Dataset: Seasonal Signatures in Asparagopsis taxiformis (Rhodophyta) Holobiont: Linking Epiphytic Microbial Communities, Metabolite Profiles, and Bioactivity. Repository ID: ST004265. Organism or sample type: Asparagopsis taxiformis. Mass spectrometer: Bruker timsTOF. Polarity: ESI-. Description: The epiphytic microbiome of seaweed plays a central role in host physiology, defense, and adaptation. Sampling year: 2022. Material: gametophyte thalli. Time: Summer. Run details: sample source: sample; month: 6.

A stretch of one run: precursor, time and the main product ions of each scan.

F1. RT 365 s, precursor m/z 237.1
150.9 / 594; 237.1 / 1000

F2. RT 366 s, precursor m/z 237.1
221.1 / 273; 237.1 / 1000

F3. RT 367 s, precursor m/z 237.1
192.8 / 177; 237.1 / 1000

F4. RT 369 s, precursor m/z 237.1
237.1 / 1000

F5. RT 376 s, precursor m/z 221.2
221.2 / 1000

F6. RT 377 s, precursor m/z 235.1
177.1 / 339; 190.1 / 291; 218.1 / 960; 220.1 / 425; 235.1 / 1000

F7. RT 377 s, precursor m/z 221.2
221.2 / 1000

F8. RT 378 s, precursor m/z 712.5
126.9 / 837; 536.6 / 546; 710.5 / 546; 712.5 / 1000

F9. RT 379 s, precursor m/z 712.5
126.9 / 288; 332.8 / 318; 536.7 / 347; 710.5 / 329; 712.5 / 1000

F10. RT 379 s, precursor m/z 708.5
126.9 / 717; 364.0 / 792; 708.5 / 1000

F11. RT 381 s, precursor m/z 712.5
126.9 / 1000; 536.6 / 664; 710.5 / 555; 712.5 / 697

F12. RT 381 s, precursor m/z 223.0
223.0 / 1000

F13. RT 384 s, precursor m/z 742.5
742.5 / 1000

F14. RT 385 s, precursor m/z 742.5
126.9 / 1000; 740.5 / 828; 742.5 / 931

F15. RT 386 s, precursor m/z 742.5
126.9 / 1000; 740.5 / 242; 742.5 / 559

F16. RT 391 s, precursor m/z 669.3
126.9 / 449; 669.3 / 1000

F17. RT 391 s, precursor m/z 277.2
170.8 / 251; 277.2 / 1000

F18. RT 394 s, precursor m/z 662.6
126.9 / 1000; 332.1 / 500; 378.8 / 551; 408.8 / 654; 502.8 / 808; 544.6 / 744; 568.7 / 667

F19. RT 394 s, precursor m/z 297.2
183.0 / 221; 297.2 / 1000

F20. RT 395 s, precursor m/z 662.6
240.8 / 456; 277.2 / 1000; 406.8 / 351; 408.8 / 324; 502.8 / 368

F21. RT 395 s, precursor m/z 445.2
126.9 / 976; 278.2 / 1000

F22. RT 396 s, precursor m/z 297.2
183.0 / 165; 297.2 / 1000

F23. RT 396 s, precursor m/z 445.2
126.9 / 921; 277.2 / 1000

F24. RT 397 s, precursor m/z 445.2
187.0 / 698; 317.2 / 1000; 425.1 / 812

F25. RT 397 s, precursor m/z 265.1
265.1 / 1000

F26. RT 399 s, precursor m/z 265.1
265.1 / 1000

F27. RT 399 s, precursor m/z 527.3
167.0 / 274; 527.3 / 1000

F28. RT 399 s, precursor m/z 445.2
126.9 / 1000

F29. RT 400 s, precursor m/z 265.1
265.1 / 1000

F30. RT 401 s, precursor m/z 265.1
265.1 / 1000

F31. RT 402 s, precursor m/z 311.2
189.9 / 233; 311.2 / 1000

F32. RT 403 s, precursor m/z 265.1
265.1 / 1000

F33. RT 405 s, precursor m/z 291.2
291.2 / 1000

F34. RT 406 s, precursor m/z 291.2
290.6 / 354; 291.2 / 1000

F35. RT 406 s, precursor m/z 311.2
183.0 / 99; 311.2 / 1000

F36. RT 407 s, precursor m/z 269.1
269.1 / 1000; 269.2 / 515

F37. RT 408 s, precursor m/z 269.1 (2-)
223.2 / 110; 269.1 / 1000; 270.6 / 107; 270.6 / 108; 441.3 / 187; 442.3 / 97; 487.2 / 97

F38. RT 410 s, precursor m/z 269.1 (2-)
188.9 / 66; 216.5 / 85; 223.2 / 95; 269.1 / 1000; 269.2 / 94; 271.1 / 97; 441.3 / 143; 442.3 / 55

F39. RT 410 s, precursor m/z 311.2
183.0 / 109; 311.2 / 1000

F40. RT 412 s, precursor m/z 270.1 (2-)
166.8 / 53; 223.2 / 64; 270.1 / 1000; 441.3 / 53; 443.3 / 326; 444.3 / 124; 445.3 / 58; 460.0 / 51

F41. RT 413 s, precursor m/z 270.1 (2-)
261.1 / 21; 270.1 / 1000; 272.1 / 35; 273.2 / 19; 413.3 / 19; 443.3 / 181; 444.3 / 56; 445.3 / 43

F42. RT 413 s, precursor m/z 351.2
311.2 / 1000

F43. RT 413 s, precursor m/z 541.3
126.9 / 228; 311.2 / 180; 461.3 / 1000; 462.3 / 315; 463.3 / 154; 514.9 / 248

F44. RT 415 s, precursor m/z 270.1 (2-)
108.1 / 19; 126.9 / 25; 270.1 / 1000; 271.6 / 28; 272.1 / 42; 443.3 / 162; 444.3 / 67; 445.3 / 20

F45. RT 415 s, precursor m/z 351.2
126.9 / 214; 271.1 / 214; 311.2 / 422; 351.2 / 1000

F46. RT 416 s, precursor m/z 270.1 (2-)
126.9 / 26; 270.1 / 1000; 271.6 / 35; 272.1 / 31; 272.2 / 28; 443.3 / 170; 444.3 / 106

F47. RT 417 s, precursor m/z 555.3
126.9 / 124; 555.3 / 1000

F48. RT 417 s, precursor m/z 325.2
325.2 / 1000

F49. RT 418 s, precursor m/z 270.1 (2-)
221.1 / 40; 270.1 / 1000; 271.6 / 46; 273.2 / 32; 443.3 / 151; 444.3 / 53; 445.3 / 39; 482.0 / 39

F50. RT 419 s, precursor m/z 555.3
475.3 / 34; 555.3 / 38; 555.3 / 1000

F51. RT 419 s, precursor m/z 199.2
199.2 / 1000
